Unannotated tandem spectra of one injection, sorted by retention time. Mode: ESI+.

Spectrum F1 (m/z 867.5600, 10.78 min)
[465.267:999]
[867.562:916]
[466.270:584]
[464.263:581]
[421.240:237]
[216.174:191]
[420.238:156]
[217.178:140]
[160.112:114]
[422.243:106]

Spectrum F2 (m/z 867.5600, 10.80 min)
[465.267:999]
[464.264:748]
[867.562:610]
[466.269:387]
[421.241:227]
[216.174:215]
[420.238:198]
[160.112:127]
[217.178:95]
[422.243:82]

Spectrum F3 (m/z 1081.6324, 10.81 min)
[1081.632:999]

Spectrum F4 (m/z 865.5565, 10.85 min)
[465.267:999]
[464.264:983]
[420.237:278]
[216.174:240]
[421.241:212]
[466.269:185]
[160.112:121]
[217.178:94]
[865.557:91]

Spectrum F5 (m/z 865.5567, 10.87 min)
[465.267:999]
[464.264:834]
[466.270:301]
[420.238:227]
[421.241:223]
[216.174:206]
[160.112:140]
[217.178:104]
[422.243:65]
[161.116:47]

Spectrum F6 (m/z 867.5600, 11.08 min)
[465.267:999]
[867.562:859]
[464.263:719]
[466.269:534]
[421.241:264]
[216.174:202]
[420.237:187]
[160.112:123]
[217.178:122]
[422.243:100]

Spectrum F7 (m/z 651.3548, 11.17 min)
[651.355:999]
[579.334:54]
[580.336:30]
[104.107:12]
[259.116:10]
[303.144:7]
[261.133:6]

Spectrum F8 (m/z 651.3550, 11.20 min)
[651.354:999]
[579.332:28]

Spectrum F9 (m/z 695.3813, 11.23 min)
[695.380:999]
[623.355:21]
[104.106:16]

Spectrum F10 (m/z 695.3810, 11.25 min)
[695.380:999]
[623.359:26]
[624.368:12]

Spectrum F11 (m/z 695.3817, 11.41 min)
[695.380:999]

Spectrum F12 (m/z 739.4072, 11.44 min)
[739.407:999]
[104.107:105]
[132.102:34]
[667.380:28]

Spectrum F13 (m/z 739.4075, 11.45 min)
[739.407:999]
[104.107:107]
[132.101:37]
[667.386:20]
[668.389:14]
[105.110:9]
[288.809:9]
[165.021:9]
[356.852:9]
[662.980:8]

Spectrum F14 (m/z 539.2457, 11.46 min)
[539.245:999]
[481.240:173]
[317.127:55]
[299.116:43]
[521.233:35]
[482.244:34]
[243.054:21]
[261.064:18]
[297.137:17]
[522.235:14]

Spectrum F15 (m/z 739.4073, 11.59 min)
[739.407:999]
[104.107:28]
[667.385:17]
[354.251:10]
[474.152:10]
[327.320:9]
[129.960:9]
[132.014:9]
[119.880:8]
[668.384:8]

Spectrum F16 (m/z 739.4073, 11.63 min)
[739.407:999]
[104.107:132]
[132.102:52]

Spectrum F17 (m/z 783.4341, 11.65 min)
[783.432:999]
[711.408:40]

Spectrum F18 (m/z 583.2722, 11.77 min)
[583.271:999]
[525.266:221]
[565.260:42]
[526.268:37]
[104.107:32]

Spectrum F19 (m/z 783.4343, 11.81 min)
[783.433:999]
[104.107:50]

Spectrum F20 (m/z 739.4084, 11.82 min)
[104.107:999]
[739.407:819]
[132.102:307]
[105.110:47]

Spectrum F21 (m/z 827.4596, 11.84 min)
[827.459:999]

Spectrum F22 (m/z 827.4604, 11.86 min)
[827.459:999]
[755.433:38]

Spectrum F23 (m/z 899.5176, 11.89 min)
[464.263:999]
[899.516:463]
[420.237:266]
[216.174:152]
[160.111:102]
[465.268:84]
[147.104:55]

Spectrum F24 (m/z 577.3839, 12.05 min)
[577.385:999]
[559.373:499]
[170.155:108]
[541.368:87]
[367.048:73]
[437.303:68]
[339.316:68]
[329.095:68]
[158.989:65]
[56.000:63]

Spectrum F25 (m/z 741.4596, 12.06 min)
[741.459:999]
[104.107:143]
[132.101:40]

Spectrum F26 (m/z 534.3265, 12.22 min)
[222.148:999]
[217.122:327]
[475.283:253]
[516.294:244]

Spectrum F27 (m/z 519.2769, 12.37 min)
[447.256:999]
[519.271:590]
[461.272:112]
[389.252:99]

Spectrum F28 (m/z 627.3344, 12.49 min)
[627.334:999]
[104.107:179]
[132.102:64]
[105.110:30]
[199.094:13]

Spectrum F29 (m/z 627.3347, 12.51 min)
[627.334:999]
[104.107:135]
[132.102:33]
[105.110:15]

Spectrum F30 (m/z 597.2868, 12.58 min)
[597.286:999]
[539.282:186]
[540.286:41]
[104.107:29]
[579.278:26]

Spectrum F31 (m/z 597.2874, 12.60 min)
[597.286:999]
[539.281:185]
[540.284:48]
[579.275:27]
[104.106:16]

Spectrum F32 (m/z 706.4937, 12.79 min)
[104.107:999]
[132.102:348]

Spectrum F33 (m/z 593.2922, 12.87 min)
[465.244:999]
[104.107:776]
[199.094:349]
[287.146:331]
[132.102:244]
[171.062:209]
[155.068:207]
[271.151:161]
[127.036:138]
[215.088:119]

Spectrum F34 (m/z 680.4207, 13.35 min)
[680.417:999]
[529.138:666]
[127.000:647]
[153.186:645]
[489.084:624]
[242.851:621]
[381.072:600]
[638.875:593]
[254.055:531]
[196.020:529]

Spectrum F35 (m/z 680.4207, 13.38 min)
[680.413:999]
[147.044:864]
[133.981:568]
[351.080:548]
[164.057:544]
[463.927:516]
[210.858:516]
[196.019:501]
[416.286:498]
[172.969:486]

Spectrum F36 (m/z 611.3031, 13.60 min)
[611.302:999]
[553.297:198]
[554.299:57]
[104.107:55]
[350.192:27]
[479.296:26]
[593.289:20]
[132.102:16]

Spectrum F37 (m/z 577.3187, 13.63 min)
[505.297:999]
[577.314:524]
[519.313:114]
[447.296:97]
[506.301:71]

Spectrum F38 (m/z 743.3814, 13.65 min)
[743.380:999]
[685.376:145]
[686.380:51]
[682.450:48]
[611.381:40]
[271.151:32]
[104.106:30]
[664.438:27]
[199.094:23]
[155.067:23]

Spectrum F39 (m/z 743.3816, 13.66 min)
[743.381:999]
[685.376:155]
[686.376:54]
[611.376:40]
[199.094:27]
[301.125:20]
[271.152:19]
[287.146:17]
[389.175:17]
[155.067:16]

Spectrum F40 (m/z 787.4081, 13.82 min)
[787.408:999]
[729.400:153]
[655.400:80]
[104.107:47]

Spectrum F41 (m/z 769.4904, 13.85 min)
[769.491:999]
[243.120:14]
[104.107:12]
[192.958:12]
[287.147:9]
[313.164:9]
[371.219:9]
[212.945:8]
[155.069:8]
[728.475:8]

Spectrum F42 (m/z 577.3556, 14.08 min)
[505.335:999]
[577.357:544]
[506.338:247]

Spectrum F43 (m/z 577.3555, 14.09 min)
[505.335:999]
[577.356:543]
[506.338:261]

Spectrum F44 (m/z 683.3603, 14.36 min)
[639.370:999]
[683.361:365]
[640.374:122]
[437.235:50]

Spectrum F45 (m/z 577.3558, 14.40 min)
[505.334:999]
[577.355:550]
[506.338:283]
[507.340:45]

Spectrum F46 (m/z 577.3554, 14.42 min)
[505.334:999]
[577.356:584]
[506.338:312]

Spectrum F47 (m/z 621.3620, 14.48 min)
[563.377:999]
[549.356:411]
[564.375:209]
[429.244:185]
[548.342:152]
[505.336:151]
[371.205:136]

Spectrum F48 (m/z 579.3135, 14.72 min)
[579.308:999]
[465.245:528]
[506.337:371]
[199.094:243]
[287.146:230]
[171.063:191]
[271.152:126]
[507.340:118]
[155.068:108]
[104.107:107]

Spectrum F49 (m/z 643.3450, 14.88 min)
[351.146:999]
[369.156:862]
[367.142:834]
[385.152:625]
[311.079:251]
[349.131:117]
[333.134:111]
[569.258:102]
[625.308:92]
[295.103:89]

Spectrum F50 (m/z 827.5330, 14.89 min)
[827.532:999]

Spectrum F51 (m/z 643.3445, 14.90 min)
[333.167:999]
[369.165:602]
[351.144:550]
[367.142:541]
[385.152:488]
[295.102:226]
[597.324:223]
[569.259:222]
[368.146:197]
[311.081:168]

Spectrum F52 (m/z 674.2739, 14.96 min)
[383.115:999]
[545.219:895]
[351.088:555]
[366.111:463]
[327.052:409]
[365.103:370]
[337.109:360]
[384.122:357]
[369.099:279]
[284.034:192]

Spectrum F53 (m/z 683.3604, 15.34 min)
[683.360:999]
[625.354:159]
[626.359:66]
[665.346:17]
[213.073:16]
[345.154:15]
[389.177:14]

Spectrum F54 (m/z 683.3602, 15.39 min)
[683.360:999]
[625.355:171]
[626.357:49]
[301.126:16]
[665.345:13]
[389.176:12]

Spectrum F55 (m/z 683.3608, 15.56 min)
[683.359:999]
[625.355:161]
[626.357:43]
[665.357:20]
[104.107:18]
[345.154:17]
[271.154:16]

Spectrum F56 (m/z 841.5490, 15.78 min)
[841.549:999]
[653.135:11]
[357.145:11]
[286.917:11]
[285.198:10]
[321.700:10]
[62.906:9]
[436.132:9]
[375.349:9]
[645.660:9]

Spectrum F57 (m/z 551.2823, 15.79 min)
[551.288:999]
[493.276:128]
[533.264:36]
[494.280:27]
[505.276:23]

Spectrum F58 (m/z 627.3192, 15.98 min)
[369.158:999]
[351.147:712]
[370.161:159]
[352.151:108]
[333.135:74]
[374.163:67]
[392.174:52]

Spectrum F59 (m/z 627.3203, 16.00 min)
[369.158:999]
[351.147:742]
[370.161:170]
[352.151:122]
[333.135:82]
[374.163:64]
[392.174:62]

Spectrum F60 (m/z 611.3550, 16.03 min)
[353.181:999]
[509.274:430]
[552.322:402]
[354.183:241]
[537.269:236]
[555.281:146]
[592.316:133]
[538.271:128]
[335.169:124]
[297.119:117]

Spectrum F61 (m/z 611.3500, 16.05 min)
[353.181:999]
[552.322:489]
[509.274:355]
[537.269:275]
[555.279:200]
[354.182:176]
[317.173:147]
[592.317:132]
[369.158:122]
[297.118:114]

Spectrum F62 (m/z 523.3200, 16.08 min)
[523.326:999]
[421.219:131]
[243.120:54]
[155.068:48]
[504.265:45]
[171.063:40]
[199.094:34]
[232.091:30]
[215.089:29]
[127.036:28]

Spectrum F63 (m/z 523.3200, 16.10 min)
[523.325:999]
[421.219:114]
[243.120:51]
[155.068:42]
[199.094:30]
[171.062:26]
[215.088:24]
[127.037:19]
[245.100:19]
[232.093:16]

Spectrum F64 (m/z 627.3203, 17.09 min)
[313.096:999]
[295.085:853]
[497.184:622]
[369.158:338]
[351.147:250]
[553.247:202]
[479.173:150]
[498.188:148]
[314.099:98]
[515.195:88]

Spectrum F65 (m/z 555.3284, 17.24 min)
[555.328:999]
[104.106:101]
[115.036:78]
[191.104:72]
[281.135:58]
[537.321:39]
[485.251:39]
[465.296:38]
[463.278:35]
[439.242:35]

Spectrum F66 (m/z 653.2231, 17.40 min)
[506.231:999]
[535.196:475]
[507.213:258]
[532.209:250]
[566.214:214]
[491.207:172]
[531.202:165]
[521.217:161]
[536.199:151]
[505.223:134]

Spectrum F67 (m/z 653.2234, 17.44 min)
[506.231:999]
[535.197:500]
[507.191:279]
[532.209:241]
[566.215:198]
[531.201:186]
[491.208:155]
[505.223:141]
[521.218:137]
[593.202:122]

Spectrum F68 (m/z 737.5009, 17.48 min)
[737.501:999]

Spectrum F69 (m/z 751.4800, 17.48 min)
[679.459:999]
[751.481:710]
[680.463:336]
[164.093:54]
[403.231:45]

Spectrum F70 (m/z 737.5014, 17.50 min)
[737.501:999]

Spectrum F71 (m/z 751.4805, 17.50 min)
[679.459:999]
[751.481:773]
[680.463:413]
[681.471:49]

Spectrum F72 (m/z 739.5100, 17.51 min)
[738.504:999]
[739.507:660]

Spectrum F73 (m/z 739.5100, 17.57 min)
[739.508:999]
[653.730:10]
[324.342:9]
[194.956:9]
[130.070:8]

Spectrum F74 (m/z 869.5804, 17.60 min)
[869.580:999]

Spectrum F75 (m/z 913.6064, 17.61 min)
[913.606:999]
[461.764:12]
[131.097:11]
[70.057:11]
[801.494:11]
[268.019:11]
[128.046:10]
[421.081:10]
[379.088:10]
[708.540:10]

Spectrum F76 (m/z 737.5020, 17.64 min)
[737.502:999]

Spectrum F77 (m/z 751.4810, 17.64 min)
[679.459:999]
[751.481:803]
[680.463:394]
[681.465:65]

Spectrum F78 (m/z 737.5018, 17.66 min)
[737.502:999]

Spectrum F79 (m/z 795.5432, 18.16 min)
[795.544:999]

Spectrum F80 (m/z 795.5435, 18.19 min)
[795.544:999]

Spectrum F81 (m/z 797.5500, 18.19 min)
[797.549:999]
[795.537:55]

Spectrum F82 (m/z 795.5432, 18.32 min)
[795.543:999]

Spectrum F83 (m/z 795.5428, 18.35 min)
[795.543:999]

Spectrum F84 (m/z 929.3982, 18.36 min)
[295.115:999]
[381.151:727]
[281.099:699]
[367.136:379]
[195.063:335]
[467.188:322]
[209.078:306]
[299.110:259]
[395.167:214]
[309.131:203]

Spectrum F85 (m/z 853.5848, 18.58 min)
[853.584:999]
[89.060:23]
[102.946:13]
[583.308:13]
[232.022:13]
[355.034:12]
[157.973:12]
[546.423:11]
[87.044:11]
[255.269:11]

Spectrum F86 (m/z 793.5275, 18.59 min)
[793.528:999]
[206.477:31]
[706.767:21]

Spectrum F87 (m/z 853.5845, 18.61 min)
[853.584:999]
[659.373:9]
[71.065:9]
[213.243:8]
[254.072:8]
[129.072:8]
[790.924:8]
[158.984:7]
[90.036:7]
[501.344:7]

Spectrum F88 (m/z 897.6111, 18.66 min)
[897.611:999]

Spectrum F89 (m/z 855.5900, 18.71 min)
[855.591:999]
[853.585:682]

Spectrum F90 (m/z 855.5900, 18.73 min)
[855.591:999]
[853.584:922]

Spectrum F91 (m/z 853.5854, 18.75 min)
[853.584:999]

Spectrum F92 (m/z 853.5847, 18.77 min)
[853.584:999]

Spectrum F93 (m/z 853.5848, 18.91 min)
[853.585:999]
[672.217:10]
[535.312:9]
[308.290:8]
[250.117:7]
[80.936:7]
[57.019:7]
[141.162:7]
[282.182:7]
[63.025:7]

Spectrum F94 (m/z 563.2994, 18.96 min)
[233.153:999]
[563.302:131]
[519.306:63]

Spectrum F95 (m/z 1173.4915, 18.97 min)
[281.099:999]
[367.136:811]
[295.115:397]
[381.151:376]
[453.172:364]
[195.062:349]
[467.188:275]
[539.208:143]
[299.109:140]
[553.223:131]

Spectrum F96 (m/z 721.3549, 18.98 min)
[159.063:999]
[585.282:649]
[721.355:409]
[586.286:203]
[349.106:55]

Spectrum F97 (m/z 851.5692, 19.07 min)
[851.570:999]
[104.107:43]

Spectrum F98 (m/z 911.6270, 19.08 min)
[911.626:999]
[538.459:13]
[96.952:10]
[845.276:10]
[370.429:9]
[228.075:9]
[125.872:9]
[601.715:9]
[717.223:9]
[491.581:9]

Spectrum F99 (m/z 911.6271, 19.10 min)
[911.627:999]
[817.605:6]
[226.905:6]
[436.192:6]
[309.188:6]
[152.020:6]
[376.678:5]
[232.166:5]
[341.678:5]
[265.028:5]

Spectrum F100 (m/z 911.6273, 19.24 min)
[911.627:999]

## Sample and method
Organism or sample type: Ostreopsis
Instrument: LTQ Orbitrap Elite
Sample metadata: material: culture supernatant; extract: PPL solid phase extraction at pH 8; method: high m/z range
Project: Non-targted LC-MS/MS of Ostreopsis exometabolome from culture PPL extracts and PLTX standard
